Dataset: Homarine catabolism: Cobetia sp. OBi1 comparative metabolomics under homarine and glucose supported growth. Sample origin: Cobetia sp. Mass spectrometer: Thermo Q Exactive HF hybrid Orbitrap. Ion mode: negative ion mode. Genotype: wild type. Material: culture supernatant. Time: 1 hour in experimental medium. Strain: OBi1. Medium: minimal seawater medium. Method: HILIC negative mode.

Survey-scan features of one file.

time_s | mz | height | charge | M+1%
171 | 227.195 | 9.8e4 | - | -
171 | 163.007 | 7.7e4 | - | -
172 | 154.947 | 4.6e5 | - | -
172 | 128.941 | 8.3e4 | - | -
172 | 200.997 | 8.1e4 | - | -
172 | 63.961 | 5.9e4 | - | -
173 | 208.934 | 1.1e5 | - | -
174 | 283.630 | 8.1e4 | - | -
174 | 139.022 | 7.5e4 | - | -
175 | 128.054 | 8.9e4 | - | -
176 | 115.039 | 4.9e5 | - | -
176 | 74.024 | 8.3e4 | - | -
176 | 340.204 | 7.1e4 | - | -
177 | 277.145 | 8.8e4 | - | -
179 | 102.055 | 1.7e5 | - | -
179 | 239.095 | 7.8e4 | - | -
179 | 238.089 | 6.9e4 | - | -
179 | 257.240 | 5.9e4 | - | -
180 | 121.051 | 4.9e5 | - | -
180 | 133.051 | 4.8e5 | - | -
180 | 148.051 | 4.8e5 | - | -
180 | 66.009 | 4.7e5 | - | -
180 | 131.035 | 4.7e5 | - | -
180 | 123.055 | 4.6e5 | - | -
180 | 163.062 | 4.6e5 | - | -
180 | 110.035 | 4.5e5 | - | -
180 | 130.040 | 4.4e5 | - | -
180 | 147.067 | 4.3e5 | - | -
180 | 159.067 | 4.2e5 | - | -
180 | 82.029 | 4.2e5 | - | -
180 | 118.040 | 4.0e5 | - | -
180 | 150.067 | 3.9e5 | - | -
180 | 124.051 | 3.8e5 | - | -
180 | 134.035 | 3.6e5 | - | -
180 | 95.024 | 3.5e5 | - | -
180 | 186.078 | 3.5e5 | - | -
180 | 122.035 | 3.4e5 | - | -
180 | 138.067 | 3.4e5 | - | -
180 | 157.051 | 3.4e5 | - | -
180 | 171.067 | 3.2e5 | - | -
180 | 177.078 | 3.2e5 | - | -
180 | 135.067 | 2.7e5 | - | -
180 | 162.067 | 2.7e5 | - | -
180 | 96.056 | 2.6e5 | - | -
180 | 108.056 | 2.6e5 | - | -
180 | 108.019 | 2.6e5 | - | -
180 | 173.083 | 2.5e5 | - | -
180 | 98.024 | 2.4e5 | - | -
180 | 175.062 | 2.4e5 | - | -
180 | 97.040 | 2.3e5 | - | -
180 | 134.072 | 2.2e5 | - | -
180 | 149.046 | 2.1e5 | - | -
180 | 146.072 | 2.1e5 | - | -
180 | 67.029 | 1.9e5 | - | -
180 | 161.083 | 1.7e5 | - | -
180 | 172.062 | 1.7e5 | - | -
180 | 93.008 | 1.5e5 | - | -
180 | 118.029 | 1.5e5 | - | -
180 | 90.009 | 1.4e5 | - | -
180 | 174.078 | 1.3e5 | - | -
180 | 121.040 | 1.2e5 | - | -
180 | 292.192 | 1.1e5 | - | -
180 | 111.019 | 1.0e5 | - | -
180 | 241.218 | 5.5e4 | - | -
180 | 113.035 | 2.1e5 | - | -
180 | 189.078 | 2.1e5 | - | -
180 | 61.017 | 1.4e5 | - | -
180 | 165.078 | 8.9e4 | - | -
180 | 146.035 | 7.4e4 | - | -
181 | 185.010 | 6.0e4 | - | -
182 | 225.982 | 2.8e5 | - | -
182 | 216.005 | 1.1e5 | - | -
182 | 174.954 | 1.1e5 | - | -
182 | 230.013 | 1.0e5 | - | -
183 | 201.023 | 2.4e5 | - | -
183 | 232.925 | 1.3e5 | - | -
183 | 155.071 | 1.1e5 | - | -
183 | 152.035 | 9.7e4 | - | -
184 | 114.935 | 4.1e5 | - | -
184 | 227.192 | 1.1e5 | - | -
185 | 173.986 | 3.1e5 | - | -
185 | 233.923 | 6.8e4 | - | -
186 | 201.510 | 1.4e5 | - | -
186 | 117.055 | 5.1e4 | - | -
187 | 238.128 | 9.4e4 | - | -
187 | 82.960 | 5.8e4 | - | -
188 | 194.076 | 1.7e5 | - | -
188 | 265.158 | 9.9e4 | - | -
188 | 113.023 | 7.7e4 | - | -
188 | 79.956 | 7.5e4 | - | -
188 | 253.087 | 7.1e4 | - | -
188 | 182.155 | 7.0e4 | - | -
188 | 269.249 | 6.3e4 | - | -
189 | 114.935 | 4.6e5 | - | -
189 | 77.969 | 1.8e5 | - | -
189 | 229.993 | 1.2e5 | - | -
189 | 281.249 | 9.8e4 | - | -
189 | 299.092 | 6.9e4 | - | -
190 | 110.975 | 7.3e4 | - | -
192 | 92.024 | 4.3e5 | - | -
192 | 163.062 | 3.3e5 | - | -
192 | 110.035 | 2.6e5 | - | -
192 | 103.039 | 1.6e5 | - | -
192 | 137.035 | 1.2e5 | - | -
193 | 139.965 | 7.8e4 | - | -
193 | 124.024 | 5.8e4 | - | -
194 | 173.957 | 1.5e5 | - | -
194 | 139.014 | 1.4e5 | - | -
194 | 61.017 | 1.3e5 | - | -
195 | 200.997 | 6.6e4 | - | -
195 | 160.040 | 5.8e4 | - | -
195 | 142.050 | 5.0e4 | - | -
196 | 114.935 | 3.7e5 | - | -
196 | 145.040 | 3.5e5 | - | -
196 | 215.082 | 5.1e4 | - | -
197 | 171.056 | 7.2e4 | - | -
197 | 283.630 | 6.9e4 | - | -
198 | 127.990 | 8.4e4 | - | -
199 | 143.071 | 7.5e4 | - | -
200 | 92.024 | 4.6e5 | - | -
200 | 68.013 | 3.3e5 | - | -
200 | 110.035 | 2.9e5 | - | -
200 | 147.067 | 2.2e5 | - | -
200 | 122.035 | 1.8e5 | - | -
200 | 108.019 | 1.7e5 | - | -
200 | 162.067 | 1.7e5 | - | -
200 | 108.056 | 1.5e5 | - | -
200 | 173.082 | 1.3e5 | - | -
200 | 87.019 | 1.1e5 | - | -
200 | 121.040 | 1.0e5 | - | -
200 | 337.331 | 9.7e4 | - | -
200 | 134.072 | 9.5e4 | - | -
200 | 144.056 | 9.1e4 | - | -
200 | 125.035 | 8.6e4 | - | -
200 | 71.013 | 8.3e4 | - | -
200 | 187.051 | 7.8e4 | - | -
201 | 242.013 | 1.4e5 | - | -
202 | 120.056 | 4.3e5 | - | -
202 | 145.051 | 4.0e5 | - | -
202 | 105.045 | 3.0e5 | - | -
202 | 131.035 | 2.2e5 | - | -
202 | 171.067 | 2.1e5 | - | -
202 | 146.072 | 1.1e5 | - | -
202 | 198.078 | 9.1e4 | - | -
202 | 149.060 | 8.6e4 | - | -
202 | 113.023 | 1.0e5 | - | -
203 | 208.934 | 7.7e4 | - | -
204 | 253.087 | 6.9e4 | - | -
204 | 79.956 | 6.1e4 | - | -
204 | 162.030 | 5.3e4 | - | -
205 | 258.922 | 9.1e4 | - | -
206 | 88.039 | 8.0e4 | - | -
206 | 171.056 | 6.8e4 | - | -
207 | 256.029 | 1.1e5 | - | -
207 | 474.288 | 6.0e4 | - | -
208 | 145.051 | 3.8e5 | - | -
208 | 190.002 | 2.6e5 | - | -
208 | 163.062 | 2.3e5 | - | -
208 | 189.078 | 7.6e4 | - | -
208 | 215.083 | 6.9e4 | - | -
209 | 168.999 | 1.7e5 | - | -
209 | 152.035 | 8.4e4 | - | -
210 | 100.985 | 1.5e5 | - | -
210 | 95.975 | 1.3e5 | - | -
210 | 227.186 | 1.0e5 | - | -
211 | 293.177 | 2.2e5 | - | -
211 | 135.035 | 8.5e4 | - | -
211 | 281.249 | 7.8e4 | - | -
212 | 99.019 | 1.6e5 | - | -
212 | 230.020 | 8.4e4 | - | -
212 | 340.204 | 8.1e4 | - | -
212 | 125.035 | 6.5e4 | - | -
213 | 168.066 | 1.8e5 | - | -
213 | 239.140 | 1.3e5 | - | -
213 | 227.189 | 1.1e5 | - | -
214 | 114.935 | 3.2e5 | - | -
214 | 239.096 | 9.6e4 | - | -
214 | 336.899 | 6.5e4 | - | -
214 | 238.089 | 9.1e4 | - | -
214 | 165.981 | 9.0e4 | - | -
214 | 61.036 | 9.0e4 | - | -
214 | 61.017 | 7.9e4 | - | -
215 | 283.630 | 8.3e4 | - | -
215 | 124.025 | 6.7e4 | - | -
216 | 107.035 | 5.0e5 | - | -
216 | 121.051 | 1.8e5 | - | -
216 | 157.051 | 1.8e5 | - | -
216 | 130.040 | 1.2e5 | - | -
216 | 186.078 | 1.2e5 | - | -
216 | 258.922 | 9.1e4 | - | -
216 | 227.058 | 8.3e4 | - | -
216 | 310.903 | 7.7e4 | - | -
216 | 188.093 | 6.1e4 | - | -
217 | 95.024 | 2.5e5 | - | -
217 | 215.083 | 8.2e4 | - | -
217 | 168.050 | 8.0e4 | - | -
218 | 188.035 | 1.7e5 | - | -
218 | 170.009 | 1.4e5 | - | -
218 | 72.992 | 1.1e5 | - | -
218 | 171.056 | 7.3e4 | - | -
219 | 61.115 | 2.3e5 | - | -
219 | 211.278 | 2.2e5 | - | -
219 | 212.877 | 2.0e5 | - | -
219 | 126.019 | 1.0e5 | - | -
219 | 139.937 | 8.4e4 | - | -
221 | 265.896 | 1.1e5 | - | -
221 | 93.018 | 7.2e4 | - | -
221 | 126.055 | 6.5e4 | - | -
222 | 189.030 | 1.1e5 | - | -
222 | 208.934 | 9.9e4 | - | -
222 | 144.045 | 8.5e4 | - | -
222 | 124.002 | 5.7e4 | - | -
223 | 147.067 | 1.5e5 | - | -
223 | 143.071 | 6.8e4 | - | -
224 | 214.018 | 2.1e5 | - | -
224 | 229.018 | 1.8e5 | - | -
224 | 82.960 | 7.0e4 | - | -
225 | 126.904 | 1.3e5 | - | -
225 | 108.045 | 8.1e4 | - | -
225 | 87.008 | 1.4e5 | - | -
225 | 61.017 | 1.2e5 | - | -
225 | 129.055 | 8.3e4 | - | -
226 | 135.035 | 7.5e4 | - | -
226 | 200.997 | 7.0e4 | - | -
227 | 313.932 | 2.6e5 | - | -
227 | 326.188 | 1.4e5 | - | -
227 | 123.957 | 6.3e4 | - | -
227 | 63.961 | 5.0e4 | - | -
228 | 131.036 | 2.6e5 | - | -
228 | 173.082 | 1.5e5 | - | -
228 | 61.027 | 9.2e4 | - | -
228 | 107.037 | 8.2e4 | - | -
229 | 215.998 | 1.3e5 | - | -
230 | 116.029 | 1.5e5 | - | -
230 | 191.009 | 1.4e5 | - | -
230 | 336.899 | 8.3e4 | - | -
232 | 117.091 | 1.1e5 | - | -
232 | 71.013 | 1.0e5 | - | -
233 | 211.947 | 1.1e5 | - | -
234 | 123.056 | 4.9e5 | - | -
234 | 81.045 | 3.7e5 | - | -
234 | 82.029 | 3.6e5 | - | -
234 | 68.013 | 3.3e5 | - | -
234 | 107.024 | 3.1e5 | - | -
234 | 167.057 | 1.6e5 | - | -
235 | 178.081 | 1.8e5 | - | -
235 | 169.098 | 9.5e4 | - | -
236 | 339.928 | 1.0e5 | - | -
237 | 61.861 | 2.0e5 | - | -
237 | 180.090 | 1.6e5 | - | -
238 | 87.044 | 3.0e5 | - | -
238 | 96.984 | 2.0e5 | - | -
238 | 475.191 | 1.6e5 | - | -
239 | 180.093 | 3.2e5 | - | -
239 | 61.001 | 2.6e5 | - | -
239 | 124.051 | 1.7e5 | - | -
239 | 111.019 | 1.7e5 | - | -
240 | 227.184 | 2.5e5 | - | -
240 | 88.003 | 1.6e5 | - | -
241 | 99.019 | 1.9e5 | - | -
242 | 62.114 | 4.3e5 | - | -
243 | 61.861 | 3.8e5 | - | -
245 | 261.097 | 1.7e5 | - | -
247 | 115.920 | 2.2e5 | - | -
248 | 114.935 | 3.2e5 | - | -
250 | 61.861 | 5.0e5 | - | -
251 | 62.033 | 2.4e5 | - | -
252 | 61.942 | 3.7e5 | - | -
252 | 250.892 | 3.3e5 | - | -
254 | 227.181 | 4.2e5 | - | -
255 | 62.013 | 3.4e5 | - | -
256 | 61.951 | 2.5e5 | - | -
257 | 123.939 | 1.8e5 | - | -
257 | 183.037 | 2.5e5 | - | -
258 | 61.952 | 2.6e5 | - | -
260 | 273.077 | 3.8e5 | - | -
261 | 235.122 | 3.0e5 | - | -
262 | 199.170 | 2.7e5 | - | -
263 | 65.997 | 1.9e5 | - | -
265 | 124.030 | 1.8e5 | - | -
266 | 187.007 | 4.6e5 | - | -
267 | 115.039 | 1.5e5 | - | -
267 | 135.097 | 1.4e5 | - | -
267 | 336.328 | 4.0e5 | - | -
267 | 154.014 | 2.4e5 | - | -
267 | 338.044 | 9.2e4 | - | -
268 | 178.081 | 3.1e5 | - | -
268 | 191.009 | 2.4e5 | - | -
268 | 97.040 | 1.2e5 | - | -
268 | 117.055 | 1.1e5 | - | -
269 | 121.029 | 1.4e5 | - | -
269 | 129.055 | 1.1e5 | - | -
270 | 61.001 | 2.8e5 | - | -
270 | 96.959 | 2.2e5 | - | -
270 | 143.107 | 2.2e5 | - | -
271 | 206.013 | 5.0e5 | - | -
271 | 312.173 | 1.5e5 | - | -
271 | 157.011 | 1.2e5 | - | -
271 | 135.035 | 7.8e4 | - | -
271 | 117.091 | 7.2e4 | - | -
272 | 183.983 | 2.3e5 | - | -
272 | 337.331 | 1.2e5 | - | -
272 | 241.218 | 8.1e4 | - | -
273 | 130.040 | 2.9e5 | - | -
273 | 118.040 | 2.6e5 | - | -
273 | 133.051 | 2.6e5 | - | -
273 | 171.067 | 2.5e5 | - | -
273 | 121.051 | 2.5e5 | - | -
273 | 148.051 | 2.0e5 | - | -
273 | 162.067 | 1.5e5 | - | -
273 | 96.056 | 1.4e5 | - | -
274 | 150.067 | 1.9e5 | - | -
274 | 103.039 | 1.2e5 | - | -
274 | 108.056 | 9.7e4 | - | -
274 | 272.884 | 9.4e4 | - | -
274 | 125.035 | 7.0e4 | - | -
275 | 448.181 | 1.1e5 | - | -
275 | 339.905 | 7.9e4 | - | -
276 | 208.029 | 2.1e5 | - | -
276 | 61.998 | 1.9e5 | - | -
276 | 165.019 | 1.4e5 | - | -
276 | 72.008 | 1.1e5 | - | -
276 | 137.035 | 1.1e5 | - | -
276 | 239.140 | 1.0e5 | - | -
276 | 61.017 | 9.6e4 | - | -
276 | 80.011 | 9.1e4 | - | -
278 | 115.003 | 8.8e4 | - | -
278 | 107.037 | 7.7e4 | - | -
278 | 183.004 | 9.3e4 | - | -
278 | 87.019 | 8.6e4 | - | -
278 | 152.035 | 7.0e4 | - | -
279 | 61.036 | 8.2e4 | - | -
280 | 145.051 | 4.5e5 | - | -
280 | 131.035 | 4.1e5 | - | -
280 | 105.045 | 4.0e5 | - | -
280 | 157.051 | 3.0e5 | - | -
280 | 114.935 | 2.4e5 | - | -
280 | 175.062 | 1.5e5 | - | -
280 | 144.056 | 1.4e5 | - | -
280 | 185.010 | 7.3e4 | - | -
280 | 82.960 | 6.6e4 | - | -
280 | 172.007 | 6.2e4 | - | -
281 | 227.058 | 1.0e5 | - | -
281 | 215.082 | 7.2e4 | - | -
283 | 254.013 | 1.8e5 | - | -
283 | 61.002 | 1.8e5 | - | -
283 | 168.050 | 9.2e4 | - | -
284 | 187.051 | 1.4e5 | - | -
284 | 71.013 | 8.5e4 | - | -
284 | 79.956 | 7.9e4 | - | -
284 | 96.008 | 7.6e4 | - | -
284 | 194.940 | 7.2e4 | - | -
285 | 212.018 | 1.1e5 | - | -
285 | 227.177 | 1.1e5 | - | -
285 | 90.027 | 9.1e4 | - | -
285 | 265.158 | 7.4e4 | - | -
285 | 188.093 | 6.1e4 | - | -
286 | 188.035 | 2.4e5 | - | -
286 | 299.093 | 6.4e4 | - | -
286 | 340.204 | 6.1e4 | - | -
286 | 97.999 | 6.0e4 | - | -
287 | 120.056 | 4.5e5 | - | -
287 | 121.051 | 4.4e5 | - | -
287 | 136.051 | 4.2e5 | - | -
287 | 111.055 | 4.1e5 | - | -
287 | 110.035 | 4.0e5 | - | -
287 | 163.062 | 4.0e5 | - | -
287 | 130.040 | 3.6e5 | - | -
287 | 123.055 | 3.6e5 | - | -
287 | 133.051 | 3.3e5 | - | -
287 | 134.035 | 3.1e5 | - | -
287 | 105.045 | 3.1e5 | - | -
287 | 95.024 | 2.9e5 | - | -
287 | 171.139 | 2.9e5 | - | -
287 | 157.051 | 2.8e5 | - | -
287 | 148.051 | 2.8e5 | - | -
287 | 82.029 | 2.6e5 | - | -
287 | 171.067 | 2.3e5 | - | -
287 | 65.997 | 2.2e5 | - | -
287 | 107.024 | 2.1e5 | - | -
287 | 67.029 | 2.0e5 | - | -
287 | 138.067 | 1.6e5 | - | -
287 | 173.957 | 9.3e4 | - | -
287 | 74.024 | 7.0e4 | - | -
287 | 137.024 | 1.5e5 | - | -
287 | 178.025 | 8.6e4 | - | -
287 | 135.035 | 6.9e4 | - | -
288 | 475.191 | 1.4e5 | - | -
288 | 182.993 | 8.7e4 | - | -
288 | 253.087 | 7.1e4 | - | -
288 | 174.954 | 5.2e4 | - | -
289 | 172.991 | 3.4e5 | - | -
289 | 125.035 | 6.4e4 | - | -
290 | 114.935 | 2.0e5 | - | -
290 | 172.121 | 1.7e5 | - | -
291 | 61.998 | 2.2e5 | - | -
291 | 269.249 | 8.7e4 | - | -
291 | 123.901 | 5.9e4 | - | -
292 | 164.035 | 2.2e5 | - | -
292 | 152.035 | 1.1e5 | - | -
